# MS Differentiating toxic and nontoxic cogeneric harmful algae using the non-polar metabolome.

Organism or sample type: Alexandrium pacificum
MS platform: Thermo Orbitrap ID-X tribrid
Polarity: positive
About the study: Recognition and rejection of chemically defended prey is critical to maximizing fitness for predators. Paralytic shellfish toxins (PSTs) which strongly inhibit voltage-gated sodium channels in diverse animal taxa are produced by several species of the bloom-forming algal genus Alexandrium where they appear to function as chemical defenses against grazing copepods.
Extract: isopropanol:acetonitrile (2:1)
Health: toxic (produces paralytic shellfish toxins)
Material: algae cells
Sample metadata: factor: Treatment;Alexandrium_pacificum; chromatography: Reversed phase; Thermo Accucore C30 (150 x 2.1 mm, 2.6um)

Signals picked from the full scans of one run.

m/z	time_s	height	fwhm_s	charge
502.374	117	3.5e6	3	1
397.331	117	3.0e6	6	1
458.348	117	2.2e6	4	1
484.436	117	2.0e6	5	1
470.420	117	1.6e6	4	1
440.373	117	1.5e6	7	1
510.452	117	1.4e6	4	1
496.436	117	1.3e6	4	1
498.452	117	1.0e6	4	1
625.193	117	8.8e5	3	1
556.384	117	7.0e5	4	-
524.467	117	6.9e5	4	1
423.347	117	6.7e5	4	-
507.329	117	6.3e5	3	-
428.373	117	2.3e6	4	1
400.342	118	3.4e6	6	1
463.303	118	6.7e5	3	-
456.368	119	3.5e6	3	1
470.384	119	2.5e6	4	1
384.347	119	2.2e6	3	1
337.237	119	1.9e6	3	1
369.264	119	1.3e6	4	1
386.290	119	1.1e6	3	-
419.313	119	1.1e6	4	-
325.358	119	1.1e6	3	-
365.269	119	1.0e6	3	1
472.400	119	8.0e5	18	1
305.211	119	7.8e5	3	-
357.242	119	2.2e6	6	1
498.415	119	1.7e6	17	-
402.300	119	1.5e6	3	1
341.247	119	1.1e6	9	-
430.353	119	6.8e5	6	-
590.390	120	8.2e5	4	-
840.477	120	6.5e5	3	1
979.740	121	3.0e6	2	1
1001.722	121	1.5e6	2	1
173.448	121	7.7e5	12	-
395.316	121	7.8e5	14	-
648.891	122	1.7e6	3	-
963.567	122	1.4e6	2	2
535.321	122	1.3e6	3	1
377.236	122	1.1e6	3	-
630.379	122	7.2e5	4	1
570.358	122	6.3e5	3	-
1278.745	122	1.7e6	3	1
574.395	122	1.6e6	4	-
526.431	122	1.3e6	6	1
614.484	122	1.0e6	6	1
604.406	122	7.7e5	3	-
658.510	122	7.5e5	6	-
776.573	122	6.2e5	4	-
311.294	123	2.6e6	4	1
510.342	123	1.5e6	3	1
732.547	123	1.0e6	3	1
538.374	123	6.1e5	3	-
309.242	124	2.1e6	6	-
688.521	124	1.3e6	3	1
430.389	124	8.4e5	4	-
467.373	124	8.1e5	9	1
416.337	124	7.0e5	6	-
530.348	124	3.2e6	3	1
512.431	124	2.0e6	8	1
644.494	124	1.5e6	3	1
502.316	124	1.5e6	3	1
588.411	124	1.2e6	6	1
570.458	124	1.2e6	6	1
485.290	124	1.1e6	3	-
507.272	124	8.2e5	2	-
489.355	124	7.2e5	10	-
510.415	124	6.2e5	9	-
732.484	124	6.0e5	4	-
600.468	125	1.7e6	3	1
516.389	125	1.5e6	4	1
454.389	125	1.1e6	10	1
438.379	125	1.1e6	6	1
482.405	125	1.1e6	5	1
556.442	125	2.4e6	3	1
484.400	125	1.7e6	10	1
391.263	125	8.1e5	3	-
607.183	125	7.2e5	3	-
614.426	125	7.2e5	8	1
602.426	125	6.1e5	8	-
472.363	126	2.9e6	4	1
512.416	126	2.5e6	3	1
587.321	126	1.5e6	3	1
410.257	126	8.2e5	3	-
415.212	126	6.7e5	3	-
285.290	126	3.7e6	3	1
746.520	126	2.7e6	3	1
379.321	126	1.2e6	7	1
701.246	126	8.5e5	3	-
532.384	126	8.4e5	3	-
641.188	126	7.6e5	3	-
517.371	126	6.2e5	2	-
626.426	127	3.5e6	4	1
468.389	127	2.5e6	4	-
369.300	127	1.2e6	7	-
391.282	127	1.1e6	6	-
473.345	127	9.4e5	3	-
